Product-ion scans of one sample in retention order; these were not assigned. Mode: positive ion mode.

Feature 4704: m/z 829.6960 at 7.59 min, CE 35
{"peaks": {"129.102": 4,"178.289": 7,"187.107": 2,"816.814": 3,"816.939": 7,"817.065": 5,"817.188": 2,"817.316": 6,"827.319": 3,"827.444": 5,"827.571": 2,"827.694": 5,"827.817": 2,"829.695": 100}}

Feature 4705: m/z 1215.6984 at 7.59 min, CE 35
{"peaks": {"186.076": 19,"204.086": 30,"274.091": 100,"275.095": 18,"292.103": 34,"1097.593": 20,"1158.432": 27,"1158.559": 20,"1178.560": 25,"1178.686": 24,"1178.811": 21,"1178.939": 18,"1179.066": 24,"1215.705": 21}}

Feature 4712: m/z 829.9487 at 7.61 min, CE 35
{"peaks": {"129.102": 6,"178.292": 3,"816.815": 3,"816.939": 5,"817.067": 6,"817.189": 5,"824.438": 4,"827.321": 5,"827.442": 3,"827.570": 7,"827.693": 7,"827.818": 4,"827.944": 5,"829.945": 100}}

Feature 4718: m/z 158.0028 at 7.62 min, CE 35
{"peaks": {"43.018": 5,"57.070": 5,"60.986": 25,"70.065": 6,"74.937": 5,"75.026": 6,"75.935": 17,"78.997": 100,"93.036": 7,"93.946": 6,"97.007": 83,"106.992": 58,"116.962": 7,"125.002": 20}}

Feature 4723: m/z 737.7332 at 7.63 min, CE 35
{"peaks": {"129.102": 5,"149.611": 4,"726.279": 5,"726.390": 4,"726.504": 4,"730.838": 3,"735.508": 4,"735.618": 6,"735.730": 7,"735.839": 3,"735.952": 4,"736.063": 3,"736.176": 3,"737.730": 100}}

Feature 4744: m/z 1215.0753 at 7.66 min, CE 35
{"peaks": {"126.055": 16,"138.055": 21,"149.611": 15,"186.076": 20,"204.086": 30,"274.092": 100,"292.103": 40,"1097.597": 20,"1178.440": 26,"1178.566": 16,"1178.691": 28,"1178.817": 16,"1178.941": 17,"1215.082": 43}}

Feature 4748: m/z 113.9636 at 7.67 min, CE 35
{"peaks": {"40.987": 7,"41.038": 4,"42.034": 16,"44.049": 5,"58.998": 7,"62.024": 12,"71.029": 100,"80.034": 17,"82.013": 9}}

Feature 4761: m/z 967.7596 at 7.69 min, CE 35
{"peaks": {"120.081": 49,"136.076": 36,"147.076": 36,"185.165": 52,"213.160": 28,"248.124": 36,"416.214": 100,"702.340": 31,"965.506": 31,"965.631": 53,"965.756": 57,"965.880": 41,"966.005": 27,"967.757": 68}}

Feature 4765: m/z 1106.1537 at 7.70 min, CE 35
{"peaks": {"120.080": 13,"136.075": 9,"147.076": 9,"185.165": 12,"248.124": 13,"398.203": 7,"416.214": 33,"417.217": 6,"702.342": 8,"1103.293": 9,"1103.436": 11,"1103.578": 16,"1103.725": 10,"1106.152": 100}}

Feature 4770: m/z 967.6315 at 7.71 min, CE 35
{"peaks": {"120.080": 47,"136.075": 31,"147.076": 32,"185.164": 48,"213.159": 28,"248.123": 39,"416.214": 100,"702.341": 29,"965.381": 21,"965.505": 54,"965.631": 61,"965.758": 40,"965.882": 34,"967.633": 42}}

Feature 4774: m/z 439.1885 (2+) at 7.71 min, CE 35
{"peaks": {"127.035": 31,"175.584": 6,"188.592": 8,"194.592": 5,"273.619": 8,"308.136": 45,"308.637": 16,"342.167": 54,"342.668": 24,"351.172": 100,"351.673": 43,"392.208": 6,"439.188": 10,"546.230": 7}}

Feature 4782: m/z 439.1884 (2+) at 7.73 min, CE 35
{"peaks": {"127.035": 38,"175.584": 7,"188.592": 9,"273.619": 9,"308.136": 47,"308.637": 25,"342.167": 62,"342.668": 35,"343.170": 8,"351.172": 100,"351.673": 65,"352.175": 15,"439.188": 8,"546.230": 7}}

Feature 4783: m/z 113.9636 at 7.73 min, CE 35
{"peaks": {"40.987": 7,"42.034": 11,"58.998": 7,"62.024": 10,"71.029": 100,"80.034": 16,"82.014": 10}}

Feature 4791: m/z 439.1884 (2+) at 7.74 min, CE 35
{"peaks": {"127.035": 31,"128.038": 6,"178.289": 8,"189.093": 6,"308.135": 11,"308.637": 41,"309.138": 11,"342.167": 11,"342.668": 58,"343.169": 16,"351.171": 15,"351.673": 100,"352.174": 34,"352.676": 6}}

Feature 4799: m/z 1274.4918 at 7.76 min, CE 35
{"peaks": {"129.102": 10,"136.076": 4,"141.593": 3,"141.609": 4,"226.119": 6,"230.114": 14,"354.178": 5,"358.173": 9,"462.221": 8,"469.205": 4,"575.305": 6,"761.406": 6,"874.489": 5,"1274.495": 100}}

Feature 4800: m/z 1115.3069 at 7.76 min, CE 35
{"peaks": {"120.081": 13,"129.102": 18,"148.060": 24,"230.114": 19,"358.172": 13,"462.219": 27,"575.303": 17,"761.403": 25,"874.486": 25,"1096.675": 15,"1096.800": 21,"1096.925": 19,"1097.051": 15,"1115.305": 100}}

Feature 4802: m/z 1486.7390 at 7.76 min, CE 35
{"peaks": {"129.102": 9,"165.173": 5,"165.191": 5,"165.210": 5,"226.119": 7,"230.114": 14,"354.177": 5,"358.172": 7,"462.219": 6,"469.204": 5,"575.303": 4,"729.287": 4,"761.403": 4,"1486.737": 100}}

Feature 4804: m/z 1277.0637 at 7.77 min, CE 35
{"peaks": {"129.102": 13,"141.926": 6,"141.942": 6,"230.113": 15,"358.171": 11,"462.220": 10,"761.401": 9,"874.485": 8,"1226.461": 7,"1270.200": 6,"1270.893": 9,"1271.347": 7,"1274.912": 8,"1277.062": 100}}

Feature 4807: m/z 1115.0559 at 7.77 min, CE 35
{"peaks": {"120.080": 26,"129.102": 27,"148.060": 38,"178.292": 37,"230.113": 27,"462.219": 47,"575.302": 40,"761.403": 50,"874.486": 40,"1096.798": 28,"1096.923": 26,"1097.050": 27,"1113.056": 30,"1115.053": 100}}

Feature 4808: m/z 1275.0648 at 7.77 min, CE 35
{"peaks": {"129.102": 14,"141.609": 10,"141.624": 11,"226.118": 10,"230.113": 21,"354.176": 8,"358.171": 15,"462.218": 11,"575.303": 10,"761.402": 10,"874.485": 8,"1268.198": 8,"1272.056": 10,"1275.063": 100}}

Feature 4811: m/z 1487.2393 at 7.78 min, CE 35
{"peaks": {"119.081": 8,"129.102": 16,"165.192": 9,"165.210": 8,"165.229": 8,"226.119": 11,"230.114": 25,"354.177": 11,"358.172": 14,"462.220": 12,"469.205": 10,"575.305": 9,"761.406": 8,"1487.247": 100}}

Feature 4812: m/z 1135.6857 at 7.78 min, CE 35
{"peaks": {"120.080": 21,"148.060": 21,"149.607": 30,"149.618": 34,"230.113": 25,"462.219": 22,"761.402": 25,"1117.056": 27,"1117.180": 22,"1117.309": 27,"1117.430": 23,"1132.672": 21,"1133.181": 25,"1135.687": 100}}

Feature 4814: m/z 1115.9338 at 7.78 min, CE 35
{"peaks": {"120.080": 32,"129.102": 35,"148.060": 35,"178.291": 100,"230.113": 32,"462.219": 44,"575.302": 40,"761.403": 51,"874.484": 50,"875.489": 32,"1096.922": 54,"1097.047": 35,"1097.298": 36,"1115.931": 75}}

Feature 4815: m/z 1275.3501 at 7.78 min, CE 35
{"peaks": {"129.102": 37,"141.640": 26,"141.656": 22,"178.288": 100,"226.118": 19,"230.113": 45,"358.172": 23,"462.219": 27,"761.399": 17,"1253.625": 29,"1268.491": 20,"1272.199": 23,"1272.488": 22,"1275.351": 96}}

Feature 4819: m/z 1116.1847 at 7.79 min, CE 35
{"peaks": {"129.102": 16,"148.060": 17,"178.284": 100,"178.294": 56,"462.219": 16,"575.303": 17,"761.403": 25,"874.485": 15,"1097.178": 17,"1097.298": 40,"1097.422": 14,"1097.679": 14,"1113.303": 19,"1116.179": 21}}

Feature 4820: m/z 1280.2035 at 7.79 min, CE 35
{"peaks": {"129.102": 7,"178.291": 10,"230.113": 12,"358.171": 5,"462.219": 6,"761.401": 5,"1276.507": 6,"1277.479": 7,"1277.626": 10,"1277.770": 14,"1277.918": 9,"1278.058": 5,"1278.348": 6,"1280.204": 100}}

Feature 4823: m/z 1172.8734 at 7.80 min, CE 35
{"peaks": {"129.102": 15,"148.060": 11,"217.082": 27,"245.077": 58,"376.117": 14,"462.219": 19,"575.304": 11,"761.404": 17,"874.485": 14,"1151.721": 12,"1151.865": 13,"1152.008": 11,"1170.441": 11,"1172.871": 100}}

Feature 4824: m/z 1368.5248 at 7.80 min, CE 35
{"peaks": {"129.102": 11,"245.077": 15,"274.092": 19,"1274.207": 12,"1274.494": 18,"1274.638": 12,"1303.213": 16,"1303.360": 28,"1303.504": 26,"1303.646": 34,"1303.792": 24,"1303.937": 16,"1326.654": 12,"1368.520": 100}}

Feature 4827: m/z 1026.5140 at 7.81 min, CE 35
{"peaks": {"120.080": 22,"129.102": 25,"148.060": 28,"217.081": 52,"245.076": 97,"376.116": 31,"462.219": 36,"575.302": 29,"761.402": 38,"874.485": 40,"1008.006": 19,"1008.131": 25,"1008.254": 21,"1026.512": 100}}

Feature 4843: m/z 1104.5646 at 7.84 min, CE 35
{"peaks": {"120.080": 15,"136.075": 10,"147.076": 13,"178.290": 31,"248.124": 18,"416.213": 42,"702.340": 9,"1100.549": 14,"1101.810": 13,"1101.937": 12,"1102.056": 10,"1102.186": 10,"1102.314": 9,"1104.564": 100}}

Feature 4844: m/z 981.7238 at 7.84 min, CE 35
{"peaks": {"120.080": 25,"136.075": 21,"147.076": 21,"178.285": 23,"248.124": 19,"416.214": 54,"702.342": 17,"979.499": 14,"979.613": 24,"979.722": 22,"979.833": 20,"979.943": 23,"980.058": 21,"981.726": 100}}

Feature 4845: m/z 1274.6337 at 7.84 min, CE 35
{"peaks": {"129.102": 7,"141.609": 5,"141.624": 4,"178.290": 7,"226.118": 5,"230.113": 11,"358.172": 8,"462.219": 5,"575.302": 4,"761.402": 6,"1253.626": 4,"1272.052": 4,"1272.347": 4,"1274.634": 100}}

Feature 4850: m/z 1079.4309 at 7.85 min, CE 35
{"peaks": {"120.080": 19,"136.075": 17,"147.076": 18,"178.285": 24,"248.124": 18,"416.213": 57,"1076.677": 13,"1076.927": 17,"1077.048": 22,"1077.176": 19,"1077.301": 16,"1077.426": 13,"1077.693": 18,"1079.424": 100}}

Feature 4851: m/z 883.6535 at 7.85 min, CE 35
{"peaks": {"120.080": 76,"129.102": 40,"136.075": 42,"178.286": 89,"416.214": 61,"872.844": 48,"873.716": 41,"876.313": 48,"879.336": 48,"879.777": 49,"880.485": 47,"881.107": 46,"881.849": 100,"882.057": 64}}

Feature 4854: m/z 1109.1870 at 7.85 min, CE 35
{"peaks": {"120.080": 15,"136.075": 9,"147.076": 11,"178.288": 10,"248.124": 16,"416.214": 36,"702.341": 9,"1106.810": 15,"1106.937": 20,"1107.063": 13,"1107.185": 11,"1107.313": 11,"1107.438": 12,"1109.188": 100}}

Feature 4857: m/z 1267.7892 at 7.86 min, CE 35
{"peaks": {"120.081": 5,"129.102": 5,"136.076": 4,"140.848": 4,"140.864": 4,"147.076": 4,"248.124": 8,"398.203": 5,"416.214": 20,"417.217": 4,"440.213": 5,"1265.345": 5,"1265.487": 4,"1267.782": 100}}

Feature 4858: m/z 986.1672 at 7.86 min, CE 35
{"peaks": {"120.080": 36,"136.075": 32,"147.076": 27,"248.124": 27,"416.214": 78,"702.341": 22,"983.832": 18,"983.943": 33,"984.058": 39,"984.166": 42,"984.281": 34,"984.393": 38,"984.503": 31,"986.167": 100}}

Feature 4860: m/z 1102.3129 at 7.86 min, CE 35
{"peaks": {"120.081": 23,"136.076": 18,"147.076": 20,"248.124": 22,"398.203": 13,"416.214": 62,"440.214": 13,"702.341": 15,"1099.682": 13,"1099.805": 22,"1099.934": 27,"1100.059": 21,"1100.309": 13,"1102.309": 100}}

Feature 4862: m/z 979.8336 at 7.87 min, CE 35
{"peaks": {"120.081": 38,"136.076": 32,"147.076": 29,"248.124": 29,"398.203": 15,"416.214": 72,"702.341": 19,"977.608": 27,"977.721": 28,"977.830": 25,"977.943": 40,"978.055": 33,"978.166": 22,"979.833": 100}}

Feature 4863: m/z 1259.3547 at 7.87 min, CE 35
{"peaks": {"120.081": 5,"129.102": 5,"136.076": 4,"139.927": 4,"139.943": 4,"139.959": 4,"147.076": 4,"248.124": 9,"270.145": 4,"398.203": 4,"416.214": 20,"440.214": 5,"1256.921": 3,"1259.352": 100}}

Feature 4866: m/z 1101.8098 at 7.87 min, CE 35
{"peaks": {"120.080": 33,"136.075": 25,"147.076": 31,"178.284": 21,"248.123": 33,"398.203": 21,"416.214": 100,"440.214": 21,"702.341": 23,"1099.682": 20,"1099.808": 34,"1099.934": 43,"1100.060": 50,"1101.807": 59}}

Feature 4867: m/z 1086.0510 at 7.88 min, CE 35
{"peaks": {"120.080": 18,"129.102": 9,"136.075": 14,"169.097": 9,"288.155": 43,"440.214": 9,"1083.553": 11,"1083.676": 18,"1083.807": 13,"1083.930": 27,"1084.057": 15,"1084.182": 15,"1084.306": 14,"1086.054": 100}}

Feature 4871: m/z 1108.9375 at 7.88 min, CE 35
{"peaks": {"120.080": 25,"136.075": 24,"149.601": 29,"149.611": 44,"149.621": 37,"149.631": 18,"248.124": 32,"416.213": 63,"1106.547": 25,"1106.807": 24,"1106.930": 22,"1107.057": 43,"1107.181": 33,"1108.929": 100}}

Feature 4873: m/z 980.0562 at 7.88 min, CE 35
{"peaks": {"120.080": 48,"136.075": 47,"147.076": 35,"178.285": 36,"248.124": 37,"416.214": 100,"702.341": 33,"977.609": 33,"977.718": 41,"977.832": 62,"977.944": 32,"978.055": 45,"978.278": 30,"980.055": 96}}

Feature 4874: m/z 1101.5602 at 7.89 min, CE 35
{"peaks": {"120.080": 39,"136.075": 35,"147.076": 32,"178.286": 47,"248.123": 40,"398.203": 21,"416.213": 100,"417.216": 27,"440.213": 18,"702.340": 21,"1099.812": 24,"1099.930": 34,"1100.059": 32}}

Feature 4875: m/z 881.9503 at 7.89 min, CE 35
{"peaks": {"120.080": 33,"136.075": 28,"147.076": 18,"178.286": 40,"248.124": 22,"416.213": 45,"702.340": 19,"879.948": 35,"880.047": 31,"880.147": 77,"880.249": 38,"880.347": 20,"880.446": 30,"881.949": 100}}

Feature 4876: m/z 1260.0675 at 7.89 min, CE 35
{"peaks": {"120.080": 7,"129.102": 8,"139.943": 7,"139.958": 7,"139.974": 6,"147.076": 7,"178.287": 15,"248.124": 14,"270.144": 8,"398.203": 7,"416.214": 32,"417.216": 10,"440.213": 11,"1260.071": 100}}

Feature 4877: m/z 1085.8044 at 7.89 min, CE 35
{"peaks": {"120.080": 31,"136.075": 33,"169.097": 25,"288.155": 100,"1071.296": 23,"1071.422": 25,"1081.799": 27,"1083.679": 32,"1083.802": 47,"1083.929": 54,"1084.054": 41,"1084.178": 29,"1084.301": 31,"1085.801": 77}}

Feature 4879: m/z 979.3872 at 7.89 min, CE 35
{"peaks": {"120.080": 50,"136.075": 36,"147.076": 43,"178.291": 64,"248.123": 34,"398.203": 19,"416.213": 100,"702.340": 26,"977.494": 22,"977.606": 44,"977.718": 84,"977.831": 91}}

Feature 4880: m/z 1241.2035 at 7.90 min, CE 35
{"peaks": {"120.080": 4,"129.102": 4,"136.075": 4,"137.894": 3,"137.910": 4,"137.926": 4,"141.102": 3,"169.097": 5,"178.286": 8,"270.144": 3,"288.155": 15,"440.213": 6,"1238.629": 4,"1241.201": 100}}

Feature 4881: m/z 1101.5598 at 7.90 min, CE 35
{"peaks": {"120.080": 39,"129.102": 26,"136.075": 31,"147.076": 32,"178.282": 37,"178.292": 86,"248.124": 37,"416.213": 100,"417.216": 28,"440.213": 20,"1099.928": 19,"1100.058": 58}}

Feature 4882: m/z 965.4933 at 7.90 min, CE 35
{"peaks": {"120.080": 41,"136.075": 39,"178.284": 37,"178.294": 30,"288.155": 100,"960.603": 25,"961.600": 23,"963.271": 37,"963.376": 45,"963.602": 38,"963.713": 82,"963.818": 26,"963.939": 35,"965.492": 42}}

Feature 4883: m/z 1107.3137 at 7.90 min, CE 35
{"peaks": {"120.080": 11,"136.075": 10,"147.076": 7,"149.597": 8,"149.607": 14,"149.617": 15,"149.627": 9,"248.124": 9,"398.203": 7,"416.213": 27,"1104.807": 10,"1105.062": 12,"1105.308": 7,"1107.311": 100}}

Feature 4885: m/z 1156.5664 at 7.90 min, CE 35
{"peaks": {"255.054": 10,"416.214": 18,"1131.568": 7,"1146.070": 9,"1146.197": 31,"1146.322": 46,"1146.447": 87,"1146.573": 100,"1146.699": 91,"1146.824": 53,"1146.949": 50,"1147.075": 24,"1147.199": 17,"1147.326": 8}}

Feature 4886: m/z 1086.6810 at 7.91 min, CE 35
{"peaks": {"120.080": 31,"136.075": 27,"169.097": 20,"178.282": 29,"178.292": 63,"288.155": 100,"1071.548": 21,"1083.009": 24,"1083.798": 37,"1083.925": 28,"1084.049": 45,"1084.177": 54,"1084.303": 33,"1086.678": 59}}

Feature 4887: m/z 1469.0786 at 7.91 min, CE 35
{"peaks": {"120.080": 4,"129.102": 7,"147.076": 4,"163.229": 5,"163.247": 5,"163.266": 4,"169.097": 3,"248.123": 9,"270.144": 5,"398.203": 4,"416.213": 23,"417.216": 4,"440.213": 10,"1469.077": 100}}

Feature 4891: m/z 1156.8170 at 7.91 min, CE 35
{"peaks": {"248.124": 11,"255.054": 15,"416.213": 28,"1146.070": 10,"1146.194": 28,"1146.318": 66,"1146.445": 94,"1146.571": 86,"1146.696": 100,"1146.822": 82,"1146.947": 54,"1147.071": 34,"1147.198": 27,"1147.323": 9}}

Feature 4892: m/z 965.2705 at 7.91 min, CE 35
{"peaks": {"120.080": 43,"136.075": 42,"178.289": 100,"270.144": 22,"288.155": 89,"574.281": 23,"952.376": 25,"953.882": 22,"963.380": 35,"963.484": 95,"963.601": 76,"963.713": 67,"965.272": 35}}

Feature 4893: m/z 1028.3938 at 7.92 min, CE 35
{"peaks": {"120.080": 19,"248.124": 17,"416.214": 37,"1017.286": 18,"1017.510": 16,"1018.953": 38,"1019.066": 46,"1019.176": 60,"1019.288": 100,"1019.400": 59,"1019.511": 62,"1019.624": 49,"1019.734": 30,"1019.846": 19}}

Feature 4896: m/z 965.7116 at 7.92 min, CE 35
{"peaks": {"120.080": 49,"136.075": 33,"178.289": 22,"288.155": 90,"574.283": 27,"943.120": 30,"952.262": 37,"963.379": 58,"963.490": 51,"963.596": 38,"963.705": 84,"963.824": 39,"964.067": 23,"965.714": 100}}

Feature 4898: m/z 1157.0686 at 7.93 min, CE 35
{"peaks": {"120.080": 11,"248.123": 11,"255.054": 18,"416.213": 32,"1131.688": 11,"1146.319": 47,"1146.445": 89,"1146.571": 97,"1146.697": 100,"1146.821": 63,"1146.946": 84,"1147.074": 58,"1147.197": 30,"1147.322": 13}}

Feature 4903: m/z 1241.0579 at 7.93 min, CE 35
{"peaks": {"120.080": 8,"129.102": 6,"136.075": 6,"137.926": 5,"169.097": 8,"178.286": 23,"178.295": 5,"270.144": 5,"288.155": 19,"440.213": 7,"1229.313": 5,"1232.916": 6,"1234.771": 5,"1241.057": 100}}

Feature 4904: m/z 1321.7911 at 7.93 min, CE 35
{"peaks": {"129.102": 5,"248.124": 10,"255.054": 11,"416.214": 23,"440.213": 5,"1309.792": 17,"1309.935": 64,"1310.080": 72,"1310.225": 100,"1310.366": 91,"1310.511": 73,"1310.656": 51,"1310.798": 34,"1310.943": 19}}

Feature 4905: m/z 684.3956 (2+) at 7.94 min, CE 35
{"peaks": {"149.605": 4,"149.616": 6,"149.625": 4,"508.362": 73,"684.394": 100}}

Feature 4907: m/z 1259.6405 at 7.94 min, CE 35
{"peaks": {"120.080": 5,"129.102": 5,"136.075": 4,"139.942": 4,"139.958": 4,"147.076": 4,"248.123": 8,"270.144": 4,"398.202": 5,"416.213": 19,"417.216": 4,"440.213": 6,"1257.639": 4,"1259.637": 100}}

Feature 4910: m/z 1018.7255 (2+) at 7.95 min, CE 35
{"peaks": {"120.080": 100,"129.102": 76,"130.049": 18,"136.075": 60,"138.055": 35,"147.076": 26,"149.608": 25,"149.618": 24,"204.086": 21,"248.123": 22,"255.054": 21,"416.213": 43,"1029.635": 16,"1042.394": 19}}

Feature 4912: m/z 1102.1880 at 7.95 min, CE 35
{"peaks": {"120.080": 24,"136.075": 20,"147.076": 24,"248.123": 27,"416.213": 62,"417.216": 14,"440.212": 15,"702.341": 17,"1091.341": 15,"1099.805": 20,"1099.932": 51,"1100.061": 30,"1100.432": 14,"1102.184": 100}}

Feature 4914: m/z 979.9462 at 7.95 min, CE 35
{"peaks": {"120.080": 41,"136.075": 29,"147.076": 29,"248.123": 31,"416.213": 60,"417.215": 19,"702.340": 26,"974.822": 24,"977.716": 84,"977.830": 46,"977.940": 40,"978.053": 49,"978.168": 24,"979.942": 100}}

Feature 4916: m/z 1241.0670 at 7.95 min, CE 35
{"peaks": {"120.080": 8,"129.102": 8,"149.598": 6,"149.607": 10,"149.617": 12,"149.627": 7,"169.097": 7,"288.155": 14,"416.213": 6,"440.213": 7,"1222.903": 7,"1223.390": 6,"1239.232": 10,"1241.056": 100}}

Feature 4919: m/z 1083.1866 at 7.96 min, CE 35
{"peaks": {"120.080": 41,"136.075": 32,"147.076": 29,"248.124": 36,"398.203": 21,"416.213": 95,"417.216": 20,"702.341": 29,"1080.557": 22,"1080.685": 50,"1080.808": 35,"1080.930": 26,"1081.059": 20,"1083.187": 100}}

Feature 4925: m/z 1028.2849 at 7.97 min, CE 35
{"peaks": {"120.080": 21,"136.075": 16,"147.076": 15,"178.286": 34,"416.213": 41,"1017.504": 15,"1018.950": 22,"1019.061": 48,"1019.173": 100,"1019.285": 69,"1019.397": 86,"1019.510": 72,"1019.621": 36,"1019.732": 22}}

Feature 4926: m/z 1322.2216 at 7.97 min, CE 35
{"peaks": {"248.124": 7,"416.214": 19,"417.217": 5,"1308.220": 4,"1309.934": 13,"1310.079": 45,"1310.224": 77,"1310.367": 100,"1310.512": 78,"1310.657": 68,"1310.798": 46,"1310.942": 26,"1311.087": 20,"1311.230": 7}}

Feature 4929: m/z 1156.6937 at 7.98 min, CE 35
{"peaks": {"416.213": 25,"1131.562": 12,"1131.688": 9,"1144.440": 11,"1146.193": 27,"1146.318": 55,"1146.444": 69,"1146.570": 83,"1146.695": 100,"1146.821": 83,"1146.947": 51,"1147.072": 28,"1147.195": 19,"1147.323": 16}}

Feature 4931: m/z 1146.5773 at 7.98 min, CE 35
{"peaks": {"120.080": 10,"136.075": 7,"147.076": 10,"248.123": 11,"398.202": 6,"416.213": 26,"1131.563": 8,"1131.687": 10,"1131.816": 6,"1144.317": 16,"1144.446": 13,"1144.569": 6,"1144.696": 12,"1146.570": 100}}

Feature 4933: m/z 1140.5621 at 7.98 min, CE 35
{"peaks": {"288.155": 21,"1115.554": 12,"1115.681": 13,"1115.811": 12,"1128.689": 13,"1130.186": 29,"1130.311": 63,"1130.437": 88,"1130.563": 100,"1130.689": 89,"1130.814": 58,"1130.939": 39,"1131.065": 39,"1131.190": 15}}

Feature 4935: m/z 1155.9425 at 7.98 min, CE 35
{"peaks": {"248.124": 10,"416.213": 26,"1131.562": 10,"1144.310": 9,"1144.444": 9,"1144.573": 8,"1146.069": 17,"1146.194": 36,"1146.319": 100,"1146.445": 81,"1146.570": 88,"1146.695": 92,"1146.822": 89,"1146.948": 53}}

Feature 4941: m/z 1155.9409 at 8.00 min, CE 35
{"peaks": {"120.080": 10,"147.076": 8,"178.289": 43,"248.124": 8,"416.213": 28,"1139.870": 8,"1144.438": 9,"1146.068": 19,"1146.192": 45,"1146.319": 68,"1146.445": 58,"1146.570": 59,"1146.696": 100,"1146.824": 39}}

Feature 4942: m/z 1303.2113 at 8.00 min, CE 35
{"peaks": {"169.097": 7,"178.287": 6,"288.155": 17,"1289.499": 6,"1291.352": 12,"1291.496": 46,"1291.640": 65,"1291.786": 96,"1291.927": 93,"1292.071": 100,"1292.215": 87,"1292.361": 48,"1292.502": 12,"1303.202": 6}}

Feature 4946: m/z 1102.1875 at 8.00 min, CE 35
{"peaks": {"120.080": 17,"136.075": 19,"147.076": 13,"248.123": 15,"416.213": 38,"440.212": 10,"702.340": 10,"1081.878": 10,"1099.552": 10,"1099.684": 20,"1099.930": 14,"1100.175": 14,"1100.315": 14,"1102.183": 100}}

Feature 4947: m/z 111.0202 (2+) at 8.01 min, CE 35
{"peaks": {"42.034": 25,"43.018": 13,"55.054": 6,"75.935": 8,"79.498": 12,"88.004": 16,"88.503": 100,"97.508": 7,"100.011": 20,"115.964": 8,"116.962": 45,"134.972": 6}}

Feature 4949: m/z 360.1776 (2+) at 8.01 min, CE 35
{"peaks": {"70.040": 100,"127.035": 63,"178.286": 7,"179.066": 8,"308.135": 33,"308.637": 21,"317.140": 20,"317.642": 10,"338.160": 13,"342.166": 69,"342.668": 42,"351.172": 46,"351.673": 34,"360.177": 24}}

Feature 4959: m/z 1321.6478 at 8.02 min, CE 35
{"peaks": {"248.124": 10,"398.203": 6,"416.214": 26,"440.213": 7,"1309.650": 8,"1309.792": 37,"1309.936": 69,"1310.081": 96,"1310.227": 100,"1310.367": 93,"1310.512": 73,"1310.657": 63,"1310.800": 34,"1310.944": 7}}

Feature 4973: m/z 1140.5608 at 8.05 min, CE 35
{"peaks": {"120.080": 41,"136.075": 27,"138.054": 22,"178.289": 98,"288.155": 52,"1108.469": 26,"1128.432": 23,"1130.307": 39,"1130.435": 50,"1130.562": 91,"1130.689": 43,"1130.812": 100,"1130.941": 28,"1136.458": 21}}

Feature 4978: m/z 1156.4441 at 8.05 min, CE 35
{"peaks": {"120.080": 29,"136.075": 20,"147.076": 17,"178.285": 31,"248.124": 21,"416.213": 58,"702.340": 15,"1146.192": 28,"1146.319": 60,"1146.444": 50,"1146.571": 100,"1146.695": 67,"1146.821": 48,"1146.949": 45}}

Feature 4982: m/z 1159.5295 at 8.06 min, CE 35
{"peaks": {"120.080": 26,"130.049": 12,"136.075": 22,"147.076": 29,"178.292": 25,"248.124": 35,"270.144": 12,"398.203": 17,"416.214": 100,"417.217": 23,"684.330": 11,"702.341": 33,"815.424": 13,"1157.516": 16}}

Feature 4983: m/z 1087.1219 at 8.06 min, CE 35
{"peaks": {"120.080": 35,"130.049": 16,"136.075": 32,"147.076": 30,"178.292": 23,"248.123": 40,"270.144": 15,"398.203": 21,"416.213": 100,"417.216": 21,"645.320": 13,"702.341": 35,"703.344": 13,"815.427": 16}}

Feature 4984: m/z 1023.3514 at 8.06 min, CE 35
{"peaks": {"120.080": 45,"130.049": 15,"136.075": 38,"147.076": 33,"178.291": 32,"248.124": 38,"270.144": 13,"398.203": 22,"416.214": 100,"417.217": 22,"684.330": 12,"702.341": 38,"703.344": 12,"1023.354": 57}}

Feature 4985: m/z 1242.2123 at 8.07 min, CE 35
{"peaks": {"120.080": 18,"136.075": 15,"138.037": 13,"138.045": 12,"147.076": 26,"248.124": 36,"270.144": 15,"398.203": 20,"416.213": 100,"417.216": 19,"702.340": 31,"815.424": 12,"1237.311": 16,"1239.064": 13}}

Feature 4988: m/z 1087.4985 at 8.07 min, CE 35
{"peaks": {"120.080": 35,"130.049": 18,"136.075": 37,"147.076": 32,"178.290": 76,"248.123": 43,"398.202": 22,"416.213": 100,"417.216": 17,"702.339": 32,"1078.365": 19,"1083.997": 15,"1085.991": 43,"1087.489": 88}}

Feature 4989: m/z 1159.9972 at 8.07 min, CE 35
{"peaks": {"120.080": 28,"130.049": 14,"136.075": 26,"147.076": 30,"248.124": 37,"398.203": 16,"416.213": 100,"417.216": 20,"702.340": 36,"703.343": 14,"815.425": 15,"1156.527": 19,"1156.914": 13,"1158.207": 16}}

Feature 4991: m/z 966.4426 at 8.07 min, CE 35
{"peaks": {"120.080": 61,"130.049": 22,"136.075": 44,"147.076": 45,"178.291": 95,"248.124": 43,"398.203": 24,"416.213": 100,"702.341": 42,"962.160": 23,"962.753": 21,"963.160": 48,"964.610": 34,"964.822": 29}}

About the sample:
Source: Homo sapiens
Acquired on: Thermo Orbitrap Fusion Lumos Tribrid
Material: bone marrow serum
Treatment: CD19 CAR T cell therapy
Time: day 28 after CAR T infusion
Method: reversed-phase positive
Clinical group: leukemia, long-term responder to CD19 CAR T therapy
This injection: outcome: Long-term responders
Data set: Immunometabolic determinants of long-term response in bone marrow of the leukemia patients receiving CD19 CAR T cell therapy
